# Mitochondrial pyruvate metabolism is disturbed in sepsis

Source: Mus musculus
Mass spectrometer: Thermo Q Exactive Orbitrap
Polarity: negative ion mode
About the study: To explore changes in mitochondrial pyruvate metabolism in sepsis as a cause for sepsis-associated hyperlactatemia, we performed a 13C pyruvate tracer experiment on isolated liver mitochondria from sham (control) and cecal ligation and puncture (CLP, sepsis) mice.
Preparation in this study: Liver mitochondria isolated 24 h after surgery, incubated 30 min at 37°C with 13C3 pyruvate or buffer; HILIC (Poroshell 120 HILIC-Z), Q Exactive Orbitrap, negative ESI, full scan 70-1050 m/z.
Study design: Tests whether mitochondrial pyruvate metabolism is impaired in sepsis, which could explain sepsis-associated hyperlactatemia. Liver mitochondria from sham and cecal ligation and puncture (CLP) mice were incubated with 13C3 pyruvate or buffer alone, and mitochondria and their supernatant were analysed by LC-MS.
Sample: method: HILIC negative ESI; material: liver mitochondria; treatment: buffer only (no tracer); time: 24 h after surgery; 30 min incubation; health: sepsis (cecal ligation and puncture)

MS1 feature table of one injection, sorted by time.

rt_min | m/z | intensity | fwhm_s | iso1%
22.16 | 284.222 | 4.1e6 | 26 | 17
22.16 | 199.097 | 8.5e5 | 29 | -
22.16 | 273.181 | 6.2e5 | 25 | -
22.20 | 168.139 | 2.0e6 | 16 | 11
22.20 | 286.237 | 2.0e6 | 33 | -
22.20 | 302.260 | 4.8e5 | 21 | -
22.22 | 158.118 | 7.2e6 | 62 | -
22.23 | 268.118 | 3.2e6 | 53 | -
22.23 | 154.124 | 7.3e5 | 26 | -
22.23 | 325.248 | 5.2e5 | 25 | -
22.24 | 230.103 | 5.9e6 | 18 | 11
22.25 | 227.176 | 1.4e6 | 31 | -
22.25 | 159.122 | 6.0e5 | 50 | -
22.27 | 464.104 | 6.3e5 | 41 | -
22.27 | 231.171 | 5.7e5 | 22 | -
22.27 | 330.027 | 4.5e5 | 10 | -
22.28 | 185.082 | 2.8e6 | 70 | 10
22.28 | 191.019 | 1.5e6 | 19 | -
22.28 | 225.132 | 5.4e5 | 54 | -
22.28 | 269.121 | 5.1e5 | 26 | -
22.28 | 766.106 | 7.7e6 | 13 | 24
22.29 | 395.148 | 6.9e5 | 79 | -
22.31 | 382.548 | 5.1e6 | 13 | 26
22.31 | 226.108 | 1.6e6 | 60 | -
22.31 | 174.113 | 1.1e6 | 39 | -
22.31 | 255.134 | 5.8e5 | 18 | -
22.32 | 88.988 | 6.5e5 | 21 | -
22.33 | 196.061 | 4.5e6 | 16 | 10
22.33 | 224.129 | 4.4e6 | 60 | -
22.33 | 125.061 | 1.9e6 | 58 | -
22.33 | 201.124 | 1.4e6 | 19 | -
22.34 | 269.087 | 8.9e6 | 32 | -
22.35 | 788.087 | 6.6e5 | 15 | 30
22.41 | 286.128 | 8.9e5 | 91 | -
22.41 | 271.165 | 4.9e5 | 37 | -
22.43 | 168.989 | 1.2e6 | 14 | -
22.43 | 237.160 | 9.8e5 | 20 | -
22.45 | 300.216 | 4.4e5 | 33 | -
22.46 | 116.928 | 1.1e7 | 93 | -
22.46 | 87.009 | 6.5e6 | 522 | -
22.46 | 240.123 | 5.2e6 | 39 | 13
22.46 | 142.087 | 3.8e6 | 31 | -
22.46 | 213.124 | 2.6e6 | 18 | -
22.46 | 99.009 | 1.1e6 | 16 | -
22.46 | 212.979 | 7.2e5 | 13 | -
22.49 | 283.165 | 5.1e5 | 21 | -
22.50 | 314.268 | 7.5e5 | 17 | -
22.51 | 254.085 | 7.6e5 | 21 | -
22.53 | 283.117 | 1.1e6 | 17 | -
22.54 | 266.139 | 1.5e6 | 18 | -
22.56 | 209.118 | 7.7e5 | 30 | -
22.57 | 274.201 | 1.4e6 | 38 | -
22.58 | 228.160 | 9.2e6 | 10 | -
22.58 | 157.087 | 6.8e6 | 62 | -
22.59 | 209.165 | 7.7e6 | 25 | -
22.59 | 270.243 | 5.8e6 | 29 | 17
22.59 | 256.118 | 2.0e6 | 132 | -
22.59 | 201.076 | 1.8e6 | 20 | -
22.61 | 808.116 | 4.4e6 | 12 | 26
22.62 | 403.554 | 2.0e6 | 12 | 27
22.62 | 210.169 | 9.7e5 | 24 | -
22.64 | 830.097 | 4.3e5 | 13 | -
22.67 | 228.160 | 1.3e7 | 6 | -
22.67 | 255.170 | 4.4e5 | 56 | -
22.68 | 99.009 | 9.7e5 | 5 | -
22.69 | 141.092 | 1.3e7 | 6 | -
22.69 | 271.056 | 6.3e5 | 13 | -
22.70 | 260.149 | 7.0e6 | 16 | 14
22.70 | 185.129 | 1.4e6 | 19 | -
22.70 | 212.137 | 8.4e5 | 24 | -
22.70 | 270.079 | 4.3e5 | 13 | -
22.73 | 209.129 | 6.3e5 | 20 | -
22.74 | 356.205 | 8.7e5 | 24 | 19
22.74 | 86.061 | 4.3e5 | 52 | -
22.78 | 229.163 | 1.8e6 | 37 | -
22.78 | 278.115 | 1.4e6 | 20 | 15
22.78 | 178.087 | 1.1e6 | 22 | -
22.79 | 302.159 | 1.0e6 | 32 | 19
22.80 | 264.123 | 1.2e6 | 19 | -
22.81 | 285.189 | 4.6e5 | 18 | -
22.82 | 85.029 | 2.1e6 | 122 | -
22.82 | 358.058 | 5.4e5 | 16 | -
22.83 | 127.076 | 4.7e6 | 26 | -
22.83 | 113.061 | 2.5e6 | 26 | -
22.83 | 352.156 | 9.2e5 | 98 | -
22.84 | 183.102 | 2.9e6 | 16 | -
22.84 | 115.076 | 1.9e6 | 21 | -
22.84 | 99.009 | 9.3e5 | 10 | -
22.84 | 139.113 | 5.8e5 | 15 | -
22.85 | 230.175 | 1.4e6 | 25 | 13
22.86 | 343.258 | 7.5e5 | 20 | -
22.86 | 330.154 | 7.3e5 | 20 | -
22.87 | 501.281 | 4.8e5 | 12 | -
22.88 | 254.102 | 1.2e6 | 35 | -
22.89 | 312.144 | 4.3e5 | 108 | -
22.90 | 258.133 | 1.2e7 | 20 | 13
22.90 | 210.077 | 1.0e7 | 16 | 11
22.91 | 284.185 | 2.7e6 | 24 | -
22.95 | 99.009 | 1.2e6 | 8 | -
22.95 | 471.270 | 7.7e5 | 14 | -
22.96 | 73.029 | 4.7e6 | 4 | -
22.96 | 455.275 | 1.6e6 | 15 | 25
22.96 | 457.290 | 4.2e5 | 16 | -
22.98 | 327.263 | 2.1e6 | 17 | 21
22.98 | 328.047 | 6.2e5 | 16 | -
22.99 | 294.131 | 9.4e5 | 13 | -
22.99 | 212.136 | 6.3e5 | 2 | -
22.99 | 441.259 | 6.1e5 | 9 | -
23.00 | 169.087 | 2.6e6 | 17 | -
23.00 | 422.202 | 1.3e6 | 14 | -
23.01 | 285.181 | 1.4e6 | 32 | 19
23.01 | 498.317 | 4.2e5 | 14 | -
23.02 | 156.139 | 1.8e6 | 17 | -
23.03 | 188.092 | 2.1e6 | 35 | -
23.03 | 73.029 | 6.1e6 | 14 | -
23.03 | 425.264 | 1.6e6 | 11 | 24
23.03 | 226.137 | 9.9e5 | 7 | -
23.03 | 125.097 | 8.2e5 | 22 | -
23.04 | 226.150 | 1.4e6 | 6 | -
23.04 | 441.296 | 1.1e6 | 14 | 25
23.04 | 226.135 | 6.9e5 | 8 | -
23.04 | 241.107 | 6.5e5 | 44 | -
23.04 | 237.123 | 6.3e5 | 14 | -
23.09 | 228.151 | 2.8e6 | 15 | 10
23.09 | 226.138 | 2.2e6 | 6 | -
23.09 | 169.123 | 5.1e5 | 29 | -
23.10 | 439.280 | 4.2e6 | 11 | 26
23.10 | 238.144 | 3.4e6 | 77 | -
23.10 | 469.291 | 2.3e6 | 14 | 26
23.10 | 209.105 | 1.1e6 | 28 | -
23.10 | 226.180 | 5.9e5 | 14 | -
23.10 | 461.262 | 4.4e5 | 13 | -
23.11 | 436.218 | 3.1e6 | 18 | -
23.11 | 298.164 | 1.6e6 | 62 | -
23.11 | 227.141 | 1.5e6 | 15 | -
23.11 | 220.134 | 7.4e5 | 26 | -
23.11 | 511.338 | 7.0e5 | 18 | -
23.11 | 415.243 | 5.1e5 | 13 | -
23.12 | 455.311 | 1.9e6 | 14 | 29
23.12 | 467.275 | 5.0e5 | 13 | -
23.12 | 326.068 | 4.5e5 | 12 | -
23.13 | 453.296 | 8.5e6 | 11 | 25
23.13 | 497.322 | 5.2e5 | 14 | -
23.14 | 322.131 | 1.6e6 | 15 | -
23.14 | 99.009 | 1.0e6 | 26 | -
23.14 | 475.278 | 7.2e5 | 11 | -
23.14 | 165.055 | 5.9e5 | 17 | -
23.14 | 512.333 | 5.5e5 | 12 | -
23.14 | 262.120 | 5.3e5 | 17 | -
23.14 | 437.222 | 5.0e5 | 8 | -
23.14 | 388.196 | 4.3e5 | 20 | -
23.14 | 555.329 | 4.3e5 | 14 | -
23.17 | 226.138 | 2.3e6 | 13 | -
23.18 | 308.146 | 1.9e6 | 16 | -
23.18 | 481.291 | 1.2e6 | 13 | -
23.18 | 525.354 | 1.1e6 | 17 | -
23.18 | 437.221 | 5.9e5 | 7 | -
23.18 | 580.433 | 5.3e5 | 14 | 42
23.19 | 507.343 | 1.7e6 | 15 | -
23.19 | 129.092 | 1.6e6 | 54 | -
23.19 | 450.296 | 5.2e5 | 12 | -
23.20 | 260.149 | 1.0e7 | 17 | 13
23.20 | 223.145 | 5.2e6 | 20 | 13
23.20 | 328.247 | 9.7e5 | 24 | -
23.21 | 270.243 | 5.7e6 | 20 | -
23.22 | 508.347 | 5.8e5 | 14 | -
23.22 | 493.327 | 4.4e5 | 22 | -
23.24 | 194.082 | 4.9e5 | 130 | -
23.24 | 353.278 | 7.1e6 | 20 | 23
23.24 | 226.150 | 1.9e6 | 7 | -
23.24 | 354.063 | 1.0e6 | 14 | -
23.24 | 271.246 | 1.0e6 | 18 | -
23.25 | 201.113 | 1.8e6 | 21 | -
23.25 | 172.134 | 5.7e5 | 24 | -
23.27 | 325.175 | 7.7e5 | 19 | -
23.30 | 262.180 | 9.1e5 | 22 | -
23.31 | 244.118 | 1.6e6 | 23 | -
23.31 | 539.333 | 4.3e5 | 19 | -
23.32 | 271.154 | 1.1e6 | 21 | -
23.32 | 372.201 | 1.0e6 | 25 | -
23.32 | 315.118 | 6.5e5 | 18 | -
23.32 | 225.100 | 6.4e5 | 17 | -
23.35 | 282.133 | 3.4e6 | 17 | 17
23.35 | 301.212 | 1.4e6 | 24 | -
23.38 | 180.103 | 2.1e6 | 18 | -
23.38 | 300.144 | 9.4e5 | 45 | -
23.39 | 210.113 | 5.4e6 | 17 | -
23.39 | 226.151 | 7.7e5 | 4 | -
23.40 | 314.159 | 1.3e6 | 99 | 17
23.40 | 224.092 | 1.2e6 | 18 | -
23.41 | 314.196 | 2.2e6 | 20 | 16
23.42 | 241.191 | 8.6e5 | 41 | -
23.47 | 139.076 | 4.7e6 | 20 | -
23.47 | 185.118 | 8.5e5 | 31 | -
23.47 | 211.116 | 7.2e5 | 13 | -
23.48 | 244.154 | 4.4e6 | 21 | -
23.49 | 282.206 | 1.2e6 | 37 | -
23.49 | 258.170 | 9.9e5 | 34 | -
23.49 | 297.180 | 5.1e5 | 21 | -
23.53 | 99.009 | 8.7e5 | 3 | -
